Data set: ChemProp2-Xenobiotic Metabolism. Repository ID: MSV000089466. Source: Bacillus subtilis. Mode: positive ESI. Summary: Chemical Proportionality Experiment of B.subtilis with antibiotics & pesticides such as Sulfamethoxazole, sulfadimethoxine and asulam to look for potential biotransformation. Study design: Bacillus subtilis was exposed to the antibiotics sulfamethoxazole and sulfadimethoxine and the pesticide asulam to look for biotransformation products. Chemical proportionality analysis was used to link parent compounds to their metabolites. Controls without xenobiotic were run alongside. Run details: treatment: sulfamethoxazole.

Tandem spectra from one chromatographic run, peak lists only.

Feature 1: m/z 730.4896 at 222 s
Product m/z:
74.0971,147.1857,183.1624,185.1593,292.2280
height:
1.00,0.13,0.80,0.15,0.05

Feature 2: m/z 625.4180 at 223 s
Product m/z:
74.0971,75.1002,117.0358,147.1857,183.1628,185.1593,223.0183,614.0619
height:
1.00,0.05,0.03,0.13,0.22,0.34,0.03,0.04

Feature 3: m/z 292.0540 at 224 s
Product m/z:
57.0706,74.0971,105.0340,120.0811,128.1255,166.0863,185.0711,213.0673,264.1120,274.1220,292.0540
height:
0.05,0.55,0.37,0.05,0.02,0.04,0.06,0.02,0.06,0.16,1.00

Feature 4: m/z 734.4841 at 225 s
Product m/z:
74.0971,75.1003,147.1860,183.1625,184.1650,185.1593,220.9236,294.2250,405.2863
height:
1.00,0.02,0.13,0.49,0.03,0.49,0.03,0.05,0.03

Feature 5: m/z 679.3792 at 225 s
Product m/z:
74.0970,96.0787,132.0552,134.0522,183.1629,185.1596,187.9345,201.1509,205.1444,241.1204,243.1190,350.1898,352.1856
height:
0.48,0.11,1.00,0.20,0.20,0.07,0.04,0.05,0.15,0.13,0.08,0.07,0.08

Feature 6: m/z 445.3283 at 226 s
Product m/z:
57.0705,74.0971,80.9488,84.9908,167.0562,219.1396,287.0772,404.7974
height:
0.14,1.00,0.05,0.05,0.05,0.25,0.05,0.05

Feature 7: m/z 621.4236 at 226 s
Product m/z:
74.0971,147.1857,183.1625,185.1594
height:
1.00,0.08,0.51,0.12

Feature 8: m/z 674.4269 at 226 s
Product m/z:
70.0658,74.0970,113.0220,147.1854,183.1623,185.1592,198.0627,219.0352,303.3330
height:
0.07,1.00,0.05,0.11,0.87,0.16,0.06,0.30,0.07

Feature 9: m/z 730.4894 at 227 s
Product m/z:
74.0971,147.1857,183.1624,185.1595,222.1973,292.2306,294.2245,401.2922,403.2909
height:
1.00,0.15,0.94,0.20,0.02,0.05,0.03,0.03,0.03

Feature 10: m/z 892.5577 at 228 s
Product m/z:
74.0971,142.8530,147.1855,183.1624,185.1584,367.9334,401.2925,403.2902,408.0338,695.7298
height:
0.76,0.05,0.16,1.00,0.14,0.05,0.17,0.09,0.05,0.06

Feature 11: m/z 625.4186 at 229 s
Product m/z:
74.0971,86.9634,147.1852,176.9819,183.1622,185.1595,303.3157,303.3504
height:
1.00,0.03,0.08,0.03,0.23,0.31,0.04,0.03

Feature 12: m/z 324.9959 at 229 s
Product m/z:
80.9483,120.0808,160.0750,182.0829,185.0711,214.0735,246.0281,303.3369
height:
0.03,0.05,0.03,0.10,0.03,0.14,1.00,0.02

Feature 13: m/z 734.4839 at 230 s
Product m/z:
59.0499,74.0971,147.1853,183.1625,184.1660,185.1594,186.1622,259.7642,504.7426,570.5648
height:
0.05,1.00,0.14,0.55,0.04,0.49,0.02,0.02,0.02,0.03

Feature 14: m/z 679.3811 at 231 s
Product m/z:
74.0971,87.9415,96.0790,98.1182,132.0552,134.0522,147.1863,183.1624,185.1593,205.1447,221.9109,241.1205,350.1857
height:
0.59,0.05,0.09,0.06,1.00,0.16,0.05,0.18,0.07,0.13,0.09,0.10,0.08

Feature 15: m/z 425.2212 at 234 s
Product m/z:
51.0794,57.0705,62.9494,74.0971,105.0339,185.0710,213.0657,266.1282,279.7535,280.1421,282.1235
height:
0.05,0.06,0.06,1.00,0.08,0.09,0.21,0.29,0.05,0.06,0.06

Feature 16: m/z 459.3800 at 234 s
Product m/z:
57.0705,74.0971,90.0551,128.0158,132.0550,141.1840,148.8938,193.0971,261.2213,301.9841,303.3307,322.2736,350.2686,368.2799
height:
0.07,1.00,0.11,0.03,0.14,0.03,0.04,0.05,0.04,0.03,0.09,0.06,0.04,0.06

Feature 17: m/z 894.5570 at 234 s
Product m/z:
74.0970,103.8722,113.8475,147.1857,157.8785,183.1625,185.1592,224.8378,292.2274,401.2920,403.2912,417.0865,759.0681
height:
0.75,0.04,0.05,0.16,0.04,1.00,0.28,0.06,0.10,0.17,0.19,0.05,0.05

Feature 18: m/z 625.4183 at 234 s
Product m/z:
58.9484,74.0971,75.1004,124.8525,147.1856,183.1625,185.1597,218.9840,219.0111,299.1465,303.3410,308.3051,481.8100
height:
0.02,1.00,0.04,0.03,0.11,0.24,0.35,0.11,0.04,0.03,0.03,0.02,0.03

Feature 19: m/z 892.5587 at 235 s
Product m/z:
72.0451,74.0971,147.1856,183.1625,185.1594,348.1383,401.2939,403.2901,847.2368
height:
0.05,0.62,0.15,1.00,0.17,0.05,0.21,0.12,0.05

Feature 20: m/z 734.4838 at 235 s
Product m/z:
74.0971,147.1859,183.1624,184.1658,185.1594,218.8282,303.3214,405.2900
height:
1.00,0.13,0.53,0.03,0.47,0.08,0.03,0.02

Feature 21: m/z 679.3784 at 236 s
Product m/z:
74.0971,96.0786,132.0552,134.0519,179.1174,183.1624,185.1594,205.1444,207.1419,240.8940,241.1217,243.1183,291.0082,303.3356,350.1886,352.1818,388.1806
height:
0.70,0.14,1.00,0.21,0.05,0.25,0.08,0.19,0.06,0.04,0.14,0.07,0.04,0.05,0.08,0.09,0.04

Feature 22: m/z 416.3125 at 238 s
Product m/z:
57.0707,63.9042,72.0814,74.0971,86.0972,211.9695,220.1672,261.7092,269.1064,283.1232
height:
0.09,0.03,0.03,1.00,0.05,0.03,0.09,0.03,0.04,0.25

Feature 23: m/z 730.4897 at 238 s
Product m/z:
70.0656,74.0970,147.1857,183.1623,185.1592,219.0010,292.2295,403.2889
height:
0.02,1.00,0.12,0.82,0.15,0.04,0.05,0.02

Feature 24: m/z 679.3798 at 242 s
Product m/z:
74.0971,76.0892,96.0787,127.9689,132.0552,134.0522,139.9466,147.1865,183.1622,185.1588,205.1442,241.1213,243.1178,297.1649,303.3344,326.3927,350.1874,352.1831,656.0290
height:
0.56,0.04,0.05,0.05,1.00,0.16,0.04,0.06,0.21,0.09,0.15,0.14,0.10,0.06,0.08,0.05,0.07,0.08,0.04

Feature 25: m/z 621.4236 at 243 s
Product m/z:
74.0971,147.1858,183.1625,185.1592,621.4179
height:
1.00,0.10,0.50,0.12,0.03

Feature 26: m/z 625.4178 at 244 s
Product m/z:
70.0656,74.0971,109.9141,132.9266,147.1851,183.1626,185.1595,191.0410,221.7499,286.9792
height:
0.06,1.00,0.03,0.03,0.09,0.35,0.39,0.04,0.06,0.03

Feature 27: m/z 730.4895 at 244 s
Product m/z:
74.0971,147.1857,183.1624,185.1594,292.2278
height:
1.00,0.15,0.90,0.17,0.05

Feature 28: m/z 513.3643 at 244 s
Product m/z:
57.0706,70.0658,74.0971,75.1002,183.1625,215.1390,229.1545,276.3380
height:
0.09,0.67,1.00,0.08,0.08,0.24,0.12,0.06

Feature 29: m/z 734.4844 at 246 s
Product m/z:
70.0658,74.0971,75.1005,113.1007,136.0758,147.1855,153.0783,183.1624,184.1663,185.1595,217.1330,245.1272,367.3517,456.2785,466.1287
height:
0.32,1.00,0.04,0.03,0.12,0.15,0.03,0.58,0.03,0.52,0.11,0.06,0.03,0.03,0.03

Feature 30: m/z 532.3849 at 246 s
Product m/z:
57.0706,74.0971,133.1018,217.9913,303.3207
height:
0.10,1.00,0.03,0.13,0.03
